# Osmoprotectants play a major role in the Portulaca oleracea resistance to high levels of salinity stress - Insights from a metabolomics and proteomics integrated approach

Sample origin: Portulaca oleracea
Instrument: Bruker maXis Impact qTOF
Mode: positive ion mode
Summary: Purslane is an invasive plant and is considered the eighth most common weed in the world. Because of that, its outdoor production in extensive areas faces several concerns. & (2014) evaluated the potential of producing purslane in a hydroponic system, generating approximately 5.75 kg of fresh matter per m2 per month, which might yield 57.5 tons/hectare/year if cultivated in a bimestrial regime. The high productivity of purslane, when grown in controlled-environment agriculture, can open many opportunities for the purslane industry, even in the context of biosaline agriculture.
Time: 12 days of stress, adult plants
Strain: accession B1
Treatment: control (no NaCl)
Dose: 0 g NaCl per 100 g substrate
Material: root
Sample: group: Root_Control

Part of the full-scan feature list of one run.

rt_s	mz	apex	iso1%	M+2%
913	954.7	8.3e2	-	-
914	409.4	2.2e3	-	-
914	285.0	1.4e3	-	-
914	723.0	8.8e2	-	-
914	1013.2	8.6e2	-	-
915	700.6	1.9e3	-	-
915	345.1	1.3e3	-	-
915	777.9	9.9e2	-	-
915	839.1	8.3e2	-	-
915	739.5	9.4e2	-	-
915	643.6	8.7e2	-	-
916	362.9	1.2e3	-	-
916	867.6	1.0e3	-	-
916	682.6	9.6e2	-	-
916	896.6	9.3e2	-	-
917	687.6	1.8e3	64	-
917	505.9	1.3e3	-	-
917	369.3	1.2e3	-	-
917	300.9	1.2e3	-	-
917	491.8	9.6e2	-	-
917	926.2	8.2e2	-	-
917	327.2	1.3e3	-	-
917	301.1	1.1e3	-	-
917	729.6	1.1e3	-	-
918	703.6	2.1e3	68	-
918	768.7	9.2e2	-	-
918	896.7	2.1e3	61	-
918	809.6	1.1e3	-	-
919	522.6	9.4e2	-	-
919	778.2	1.0e3	-	-
920	777.9	9.8e2	-	-
920	438.4	8.5e2	-	-
920	293.2	1.4e3	-	-
920	795.7	9.7e2	-	-
920	797.6	8.7e2	-	-
921	873.8	9.8e2	79	-
922	362.9	1.0e3	-	-
922	659.6	1.1e3	-	-
923	815.6	1.1e3	-	-
923	894.7	9.8e2	-	-
923	470.3	8.7e2	-	-
923	378.9	8.6e2	-	-
923	639.7	8.8e2	-	-
923	817.7	8.4e2	-	-
924	782.7	9.5e2	-	-
925	901.7	1.9e3	-	-
925	638.7	1.5e3	-	-
925	955.2	8.3e2	-	-
926	549.6	1.3e3	-	-
926	833.7	1.1e3	-	-
926	301.1	1.1e3	-	-
926	855.6	1.0e3	-	-
926	482.4	9.2e2	-	-
926	739.9	8.7e2	-	-
927	918.7	2.2e3	55	-
927	700.8	1.1e3	-	-
927	810.1	9.3e2	-	-
928	794.7	1.6e3	-	-
928	362.9	1.4e3	-	-
928	832.7	1.1e3	-	-
929	902.7	1.4e3	-	-
929	925.7	9.6e2	-	-
929	722.5	9.6e2	-	-
929	409.4	1.4e3	-	-
929	621.7	1.3e3	-	-
929	797.2	8.6e2	-	-
930	867.6	1.2e3	-	-
930	816.9	9.0e2	-	-
930	327.2	1.6e3	-	-
930	369.3	9.2e2	-	-
930	654.3	8.6e2	-	-
931	491.8	9.7e2	-	-
931	662.1	8.9e2	-	-
931	816.7	8.4e2	-	-
931	301.1	1.4e3	-	-
931	293.2	1.1e3	-	-
931	430.9	1.1e3	-	-
931	954.7	8.5e2	-	-
932	362.9	1.2e3	-	-
932	307.2	2.0e3	-	-
933	682.6	1.6e3	-	-
933	441.3	9.8e2	-	-
933	680.5	8.8e2	-	-
934	797.8	1.1e3	-	-
934	523.9	8.6e2	-	-
934	549.4	1.1e3	-	-
935	821.7	1.4e3	-	-
935	430.2	1.3e3	-	-
935	859.8	1.3e3	-	-
935	836.3	8.2e2	-	-
935	397.4	2.4e3	-	-
935	307.2	2.3e3	-	-
935	858.8	1.1e3	-	-
936	369.3	1.2e3	-	-
936	756.7	1.1e3	-	-
936	795.7	9.4e2	-	-
936	825.7	9.0e2	-	-
936	896.8	2.2e3	-	-
936	842.7	1.1e3	-	-
936	758.5	9.5e2	-	-
936	308.2	9.2e2	-	-
936	875.0	8.4e2	-	-
937	932.9	1.1e3	-	-
937	822.7	1.0e3	-	-
937	780.6	1.1e3	-	-
938	797.6	9.7e2	-	-
938	470.3	9.0e2	-	-
938	327.2	1.0e3	-	-
938	816.6	8.2e2	-	-
939	897.8	1.1e3	-	-
939	301.1	1.1e3	-	-
939	339.3	1.1e3	-	-
939	897.1	8.4e2	-	-
939	289.2	2.4e3	-	-
939	297.2	8.6e2	-	-
940	821.7	1.4e3	-	-
940	815.6	9.8e2	-	-
940	984.2	8.7e2	-	-
940	482.4	8.6e2	-	-
940	293.2	1.3e3	-	-
940	933.9	1.1e3	-	-
940	983.7	9.1e2	-	-
940	505.9	8.8e2	-	-
941	681.5	9.1e2	-	-
941	810.1	8.9e2	-	-
941	796.8	8.7e2	-	-
941	436.3	1.3e3	-	-
941	369.3	1.3e3	-	-
941	327.2	1.0e3	-	-
942	896.8	1.4e3	-	-
942	752.0	1.3e3	-	-
942	433.3	9.7e2	-	-
942	700.6	8.7e2	-	-
942	368.4	8.7e2	-	-
943	796.8	1.1e3	-	-
943	471.8	8.9e2	-	-
944	327.2	1.2e3	-	-
944	820.7	2.3e3	-	-
944	344.2	1.1e3	-	-
945	307.2	1.8e3	-	-
945	369.3	1.8e3	-	-
945	301.1	1.2e3	-	-
945	953.8	1.1e3	-	-
945	816.9	9.0e2	-	-
945	897.7	1.2e3	-	-
945	299.2	8.8e2	-	-
946	781.0	8.3e2	-	-
947	327.1	1.1e3	-	-
947	759.2	1.1e3	-	-
947	430.2	9.7e2	-	-
947	841.7	1.4e3	-	-
947	290.2	9.5e2	-	-
948	896.8	1.5e3	88	-
948	550.6	8.7e2	-	-
948	719.9	8.7e2	-	-
949	339.3	1.0e3	-	-
950	369.3	1.5e3	-	-
950	397.4	1.4e3	-	-
950	868.1	1.1e3	-	-
951	729.6	1.1e3	-	-
952	836.3	8.5e2	-	-
952	297.2	8.2e2	-	-
952	933.9	1.4e3	-	-
953	409.4	1.6e3	-	-
953	739.5	1.0e3	-	-
953	932.9	1.4e3	-	-
953	362.9	1.1e3	-	-
953	816.9	9.6e2	-	-
954	897.1	8.4e2	-	-
954	867.7	2.4e3	-	-
954	782.7	1.3e3	76	-
954	797.7	1.2e3	-	-
954	473.8	8.5e2	-	-
954	681.5	8.3e2	-	-
955	664.5	1.3e3	-	-
955	461.4	9.6e2	-	-
956	923.0	1.2e3	-	-
956	815.6	8.2e2	-	-
956	808.7	2.3e3	-	-
956	829.7	1.2e3	-	-
956	979.8	9.8e2	-	-
956	803.6	9.8e2	-	-
956	479.2	9.0e2	-	-
956	954.7	8.9e2	-	-
957	932.9	1.6e3	-	-
957	327.2	1.2e3	-	-
957	781.1	9.0e2	-	-
958	307.2	2.2e3	-	-
958	884.8	9.2e2	-	-
958	522.6	8.2e2	-	-
958	409.4	1.7e3	-	-
958	345.1	1.6e3	-	-
958	482.4	1.0e3	-	-
958	362.9	9.1e2	-	-
958	830.7	8.8e2	-	-
959	894.7	1.4e3	-	-
959	397.4	1.1e3	-	-
959	813.7	8.5e2	-	-
960	491.8	8.2e2	-	-
960	700.8	1.2e3	-	-
960	925.7	9.2e2	-	-
961	868.7	2.1e3	-	-
961	959.9	1.2e3	-	-
961	780.6	1.0e3	-	-
961	955.2	9.9e2	-	-
961	851.7	2.1e3	81	-
961	810.1	8.8e2	-	-
962	788.6	8.7e2	-	-
963	983.7	8.4e2	-	-
963	397.4	1.3e3	-	-
963	285.0	1.2e3	-	-
963	874.9	1.0e3	-	-
964	787.6	1.4e3	-	-
964	361.0	1.1e3	-	-
964	369.4	1.9e3	-	-
965	362.9	1.2e3	-	-
965	327.2	1.1e3	-	-
965	868.7	2.0e3	-	-
965	767.6	1.7e3	40	-
965	297.2	9.8e2	-	-
966	409.4	2.2e3	-	-
966	681.5	1.2e3	-	-
966	771.6	8.8e2	-	-
966	766.6	2.2e3	-	-
966	294.9	2.1e3	-	-
966	781.1	9.3e2	-	-
966	489.8	8.7e2	-	-
967	848.8	1.6e3	-	-
967	869.7	1.1e3	-	-
967	471.8	1.1e3	-	-
967	378.9	9.6e2	-	-
967	458.3	8.3e2	-	-
967	777.9	8.3e2	-	-
967	531.8	8.2e2	-	-
967	751.5	9.4e2	-	-
967	388.1	8.4e2	-	-
968	700.8	8.3e2	-	-
968	958.9	1.5e3	-	-
968	1041.7	8.6e2	-	-
969	880.7	2.3e3	62	-
969	703.6	1.1e3	-	-
969	719.8	1.0e3	-	-
969	821.7	8.3e2	-	-
970	654.3	9.2e2	-	-
970	797.9	8.9e2	-	-
970	838.6	1.3e3	-	-
970	778.2	1.1e3	-	-
970	301.1	1.0e3	-	-
970	339.3	1.0e3	-	-
971	327.2	1.4e3	-	-
971	563.6	1.1e3	-	-
971	855.7	9.3e2	-	-
971	926.2	9.3e2	-	-
972	301.1	1.0e3	-	-
972	683.7	1.0e3	-	-
973	397.4	1.3e3	-	-
973	739.5	8.8e2	-	-
973	925.7	8.7e2	-	-
973	923.0	8.6e2	-	-
974	874.9	1.4e3	-	-
974	809.7	1.3e3	-	-
974	720.2	1.1e3	-	-
974	409.4	2.5e3	-	-
974	429.2	2.4e3	-	-
974	855.7	1.5e3	-	-
974	682.6	9.3e2	-	-
974	778.2	8.6e2	-	-
975	301.1	1.1e3	-	-
975	913.7	8.8e2	-	-
976	397.4	1.3e3	-	-
976	836.7	8.8e2	-	-
976	294.9	2.0e3	-	-
977	856.7	9.6e2	-	-
977	367.1	1.1e3	-	-
977	397.4	8.7e2	-	-
978	681.5	1.1e3	-	-
978	839.1	9.4e2	-	-
978	580.6	8.8e2	-	-
978	835.8	1.6e3	-	-
978	923.0	1.1e3	-	-
979	409.4	2.1e3	-	-
979	855.7	1.3e3	-	-
979	297.2	9.7e2	-	-
979	809.6	8.2e2	-	-
979	797.7	1.2e3	-	-
979	839.7	1.1e3	56	-
981	696.7	1.3e3	-	-
981	836.3	9.3e2	-	-
981	868.1	8.7e2	-	-
981	758.5	8.2e2	-	-
982	397.4	1.2e3	-	-
982	430.2	1.1e3	-	-
982	874.9	8.5e2	-	-
982	925.7	8.2e2	-	-
982	294.9	1.9e3	-	-
982	697.7	9.7e2	-	-
983	797.7	1.3e3	-	-
983	816.9	9.1e2	-	-
983	327.1	1.2e3	-	-
983	361.0	1.0e3	-	-
983	458.3	9.2e2	-	-
984	294.9	2.4e3	-	-
984	701.6	1.4e3	-	-
984	397.4	1.1e3	-	-
984	801.7	8.2e2	-	-
985	301.1	1.3e3	-	-
985	327.2	1.2e3	-	-
985	549.4	1.3e3	-	-
986	817.7	1.2e3	-	-
986	293.2	1.5e3	-	-
986	702.6	8.5e2	-	-
986	926.2	8.5e2	-	-
987	896.7	9.0e2	-	-
987	433.3	8.3e2	-	-
987	717.6	2.0e3	-	-
987	780.6	9.4e2	-	-
988	313.3	8.6e2	-	-
988	399.4	8.2e2	-	-
988	904.7	1.1e3	-	-
988	563.6	1.1e3	-	-
988	430.9	8.9e2	-	-
988	881.7	8.7e2	-	-
989	900.8	1.5e3	-	-
989	301.1	9.2e2	-	-
989	758.5	8.9e2	-	-
989	694.7	8.4e2	-	-
989	796.7	2.3e3	-	-
989	369.3	1.3e3	-	-
989	410.4	1.1e3	-	-
990	731.6	1.5e3	-	-
990	903.7	1.3e3	-	-
990	844.7	1.2e3	-	-
990	327.2	1.1e3	-	-
990	715.6	8.8e2	-	-
990	897.1	8.7e2	-	-
990	339.3	1.4e3	-	-
990	362.9	9.3e2	-	-
990	828.7	9.0e2	-	-
991	873.8	9.0e2	-	-
991	751.5	8.9e2	-	-
991	855.9	8.9e2	-	-
991	471.8	1.6e3	-	-
991	715.6	8.6e2	-	-
991	482.4	8.3e2	-	-
992	703.6	1.3e3	-	-
992	827.7	1.1e3	-	-
992	794.7	9.6e2	-	-
992	781.1	8.9e2	-	-
993	719.6	1.1e3	-	-
993	849.8	1.0e3	-	-
993	815.7	9.2e2	-	-
994	397.4	1.5e3	-	-
994	817.7	9.4e2	-	-
994	587.4	8.6e2	-	-
994	839.1	8.4e2	-	-
994	926.2	8.4e2	-	-
994	954.7	8.3e2	-	-
994	1021.9	1.8e3	-	-
994	718.6	1.5e3	-	-
994	293.2	1.3e3	-	-
994	606.6	1.0e3	-	-
994	739.9	9.1e2	-	-
994	984.8	8.3e2	-	-
995	860.8	1.4e3	-	-
995	285.0	1.3e3	-	-
995	327.2	9.6e2	-	-
995	307.0	2.2e3	-	-
996	893.9	8.2e2	-	-
996	843.7	2.1e3	-	-
997	327.1	1.3e3	-	-
997	369.3	1.0e3	-	-
997	505.9	8.4e2	-	-
998	362.9	1.3e3	-	-
998	810.7	1.2e3	-	-
998	886.8	1.0e3	-	-
999	869.7	1.8e3	-	-
999	383.4	1.6e3	-	-
999	369.3	9.5e2	-	-
999	430.2	8.2e2	-	-
999	397.4	1.4e3	-	-
999	958.9	1.3e3	-	-
999	441.3	9.7e2	-	-
999	758.9	9.0e2	-	-
1000	409.4	1.8e3	-	-
1000	868.1	9.6e2	-	-
1000	491.8	9.4e2	-	-
1000	817.7	9.4e2	-	-
1000	700.8	9.4e2	-	-
1000	482.4	9.4e2	-	-
1000	355.0	8.8e2	-	-
1001	327.2	1.5e3	-	-
1001	378.9	9.4e2	-	-
1001	804.7	1.4e3	-	-
1001	836.7	1.0e3	-	-
1002	1020.9	2.2e3	-	-
1002	397.4	1.3e3	-	-
1002	867.6	1.1e3	-	-
1002	811.7	9.7e2	-	-
1002	294.9	2.3e3	-	-
1002	787.7	1.8e3	63	-
